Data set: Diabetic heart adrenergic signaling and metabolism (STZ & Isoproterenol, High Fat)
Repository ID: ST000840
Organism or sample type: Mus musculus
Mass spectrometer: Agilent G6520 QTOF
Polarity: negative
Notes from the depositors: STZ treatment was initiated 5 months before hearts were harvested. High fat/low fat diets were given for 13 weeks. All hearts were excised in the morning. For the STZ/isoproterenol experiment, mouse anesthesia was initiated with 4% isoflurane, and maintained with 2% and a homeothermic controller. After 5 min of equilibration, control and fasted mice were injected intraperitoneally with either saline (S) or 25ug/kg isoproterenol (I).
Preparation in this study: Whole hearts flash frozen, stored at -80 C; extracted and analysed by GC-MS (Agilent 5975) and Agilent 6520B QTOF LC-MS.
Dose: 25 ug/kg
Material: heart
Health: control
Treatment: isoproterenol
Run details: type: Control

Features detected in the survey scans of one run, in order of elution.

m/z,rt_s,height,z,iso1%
412.801,591,8.2e2,-,-
180.917,592,3.7e3,-,-
289.922,592,1.6e3,-,-
269.955,592,1.6e3,-,-
344.834,592,1.4e3,-,-
142.012,592,9.7e2,-,-
354.845,592,8.9e2,-,-
238.873,593,2.6e3,-,-
306.840,593,1.8e3,-,-
240.870,593,1.8e3,-,-
421.211,593,1.5e3,-,-
74.020,593,1.4e3,-,-
133.042,593,1.1e3,-,-
395.883,593,1.1e3,-,-
258.978,593,8.9e2,-,-
292.043,593,8.8e2,-,-
174.911,593,8.7e2,-,-
231.971,594,1.5e3,-,-
166.001,594,1.4e3,-,-
288.876,594,1.2e3,-,-
208.009,594,1.2e3,-,-
282.241,594,8.9e2,-,-
193.012,594,8.5e2,-,-
890.507,594,8.0e2,1,86
968.501,594,8.0e2,-,-
216.024,595,9.3e2,-,-
635.185,596,1.4e3,-,-
347.876,596,1.3e3,-,-
387.869,596,1.1e3,-,-
214.021,596,9.3e2,-,-
186.027,596,9.2e2,-,-
223.955,596,8.3e2,-,-
304.844,597,2.3e3,-,-
161.985,597,2.2e3,-,-
301.043,598,8.9e2,-,-
118.963,598,8.3e2,-,-
200.879,599,2.4e3,-,-
345.877,599,1.1e3,-,-
233.991,599,1.1e3,-,-
364.799,599,1.1e3,-,-
270.931,599,9.7e2,-,-
1112.951,599,9.3e2,-,-
362.800,599,9.2e2,-,-
347.879,599,9.1e2,-,-
832.530,599,8.9e2,1,56
153.019,600,3.2e3,-,-
124.099,600,1.1e3,-,-
210.976,600,9.9e2,-,-
132.039,600,9.2e2,-,-
177.033,600,9.1e2,-,-
198.882,601,3.6e3,-,-
790.490,601,1.5e3,-,-
190.992,601,1.1e3,-,-
296.830,601,8.1e2,-,-
314.794,602,9.8e2,-,-
253.205,602,8.6e2,-,-
298.827,602,8.5e2,-,-
113.029,603,3.4e3,-,-
256.839,603,3.4e3,-,-
407.263,603,2.7e3,1,31
258.836,603,2.7e3,-,-
260.832,603,1.1e3,-,-
114.014,604,2.6e3,-,-
808.483,604,8.5e2,-,-
137.027,605,1.6e3,-,-
967.502,605,1.1e3,-,-
314.798,605,9.3e2,-,-
519.091,606,1.3e3,-,-
269.965,606,8.9e2,-,-
188.994,608,2.9e3,-,-
421.209,608,2.2e3,-,-
316.792,608,1.3e3,-,-
355.827,608,1.3e3,-,-
195.800,608,1.2e3,-,-
359.819,608,1.1e3,-,-
598.472,608,8.1e2,-,-
250.823,609,1.8e3,-,-
846.470,610,9.5e2,-,-
821.461,610,9.4e2,-,-
248.826,611,1.5e3,-,-
325.018,611,1.3e3,-,-
152.927,611,9.1e2,-,-
110.065,612,1.7e3,-,-
357.823,612,1.4e3,-,-
819.543,612,1.1e3,-,-
190.993,612,1.0e3,-,-
271.982,612,7.9e2,-,-
790.496,613,1.5e3,-,-
792.520,613,1.2e3,1,49
658.552,613,9.8e2,1,34
132.911,614,1.2e3,-,-
747.489,614,8.9e2,-,-
235.028,615,4.0e3,-,-
118.963,615,8.9e2,-,-
422.210,615,7.9e2,-,-
214.032,616,3.4e3,-,-
360.111,616,1.6e3,-,-
203.011,616,1.2e3,-,-
96.916,616,1.1e3,-,-
749.471,616,8.2e2,-,-
